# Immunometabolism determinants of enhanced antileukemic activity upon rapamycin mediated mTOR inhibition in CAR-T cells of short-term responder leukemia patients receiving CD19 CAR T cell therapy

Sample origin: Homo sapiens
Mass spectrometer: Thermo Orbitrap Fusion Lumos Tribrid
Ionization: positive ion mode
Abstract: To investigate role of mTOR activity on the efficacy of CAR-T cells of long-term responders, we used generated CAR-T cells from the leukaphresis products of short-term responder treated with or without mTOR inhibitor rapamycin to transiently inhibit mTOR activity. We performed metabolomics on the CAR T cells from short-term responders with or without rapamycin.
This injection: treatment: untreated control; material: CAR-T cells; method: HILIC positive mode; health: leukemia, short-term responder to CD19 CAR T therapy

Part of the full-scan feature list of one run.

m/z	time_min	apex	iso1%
198.087	9.20	2.9e5	-
104.107	9.20	2.6e5	-
203.053	9.21	3.3e5	-
312.953	9.21	1.2e5	-
106.086	9.22	5.4e5	-
279.039	9.23	2.9e5	-
123.964	9.23	1.9e5	-
264.082	9.23	1.3e5	-
242.100	9.23	1.3e5	-
100.112	9.24	2.6e5	-
220.118	9.24	2.3e5	-
124.087	9.26	4.3e5	-
125.107	9.28	4.2e5	-
130.159	9.28	3.0e5	-
140.002	9.29	1.1e6	-
115.087	9.31	1.1e6	6
121.966	9.31	4.0e5	-
139.050	9.32	1.1e5	-
120.982	9.33	2.7e5	-
115.087	9.35	1.2e6	-
232.154	9.37	4.1e5	9
265.177	9.38	1.3e6	-
119.126	9.38	7.1e5	-
81.045	9.38	6.2e5	-
235.238	9.38	5.8e5	17
223.075	9.38	2.7e5	-
144.978	9.38	1.8e5	-
220.181	9.39	2.3e5	-
106.086	9.40	8.2e5	-
334.154	9.40	3.9e5	13
276.101	9.41	1.1e6	10
298.083	9.41	2.3e5	-
181.033	9.42	9.2e5	5
162.009	9.42	2.6e5	-
164.007	9.42	1.3e5	-
100.112	9.43	2.6e5	-
206.140	9.43	2.1e5	-
251.070	9.44	9.8e5	9
117.114	9.44	6.2e5	-
124.087	9.44	4.0e5	-
273.052	9.44	1.8e5	-
266.181	9.44	1.7e5	-
207.124	9.46	2.1e5	-
216.171	9.46	1.4e5	-
216.028	9.51	2.2e5	-
124.087	9.52	4.6e5	-
97.991	9.52	1.3e5	-
119.126	9.53	6.1e5	-
165.051	9.53	4.2e5	-
158.012	9.53	3.8e5	-
139.988	9.53	2.3e5	-
80.948	9.53	1.8e5	-
175.001	9.53	1.5e5	-
182.032	9.53	1.3e5	-
154.005	9.53	1.2e5	-
225.054	9.54	1.7e5	-
269.018	9.54	1.7e5	-
293.092	9.54	1.3e5	-
200.997	9.55	5.9e5	-
157.975	9.55	2.2e5	-
119.068	9.57	3.5e5	-
721.506	9.57	2.5e5	-
287.040	9.57	2.2e5	-
258.986	9.57	1.3e5	-
106.086	9.58	1.2e6	-
121.966	9.58	3.8e5	-
211.144	9.58	2.3e5	24
249.080	9.59	2.2e5	-
142.098	9.59	1.2e5	-
429.084	9.59	1.2e5	-
473.264	9.59	1.2e5	-
132.052	9.60	1.1e6	-
81.045	9.60	6.0e5	-
288.254	9.60	1.6e5	-
284.068	9.60	1.5e5	-
120.102	9.60	1.2e5	-
205.046	9.61	2.7e5	-
103.054	9.61	2.5e5	-
333.172	9.61	1.9e5	-
353.086	9.61	1.6e5	-
391.136	9.61	1.5e5	-
536.198	9.61	1.2e5	-
389.092	9.62	5.9e5	14
411.074	9.62	4.1e5	-
103.050	9.62	3.1e5	-
247.036	9.62	2.9e5	-
559.183	9.62	2.6e5	-
310.979	9.62	2.3e5	-
210.993	9.62	2.1e5	-
283.060	9.62	1.1e5	-
150.063	9.63	1.2e6	12
211.053	9.63	1.1e6	12
265.058	9.63	7.7e5	-
92.058	9.63	6.9e5	10
122.081	9.63	6.1e5	-
168.086	9.63	5.6e5	-
393.101	9.63	4.5e5	33
336.049	9.63	3.5e5	-
95.060	9.63	3.4e5	-
283.031	9.63	3.2e5	-
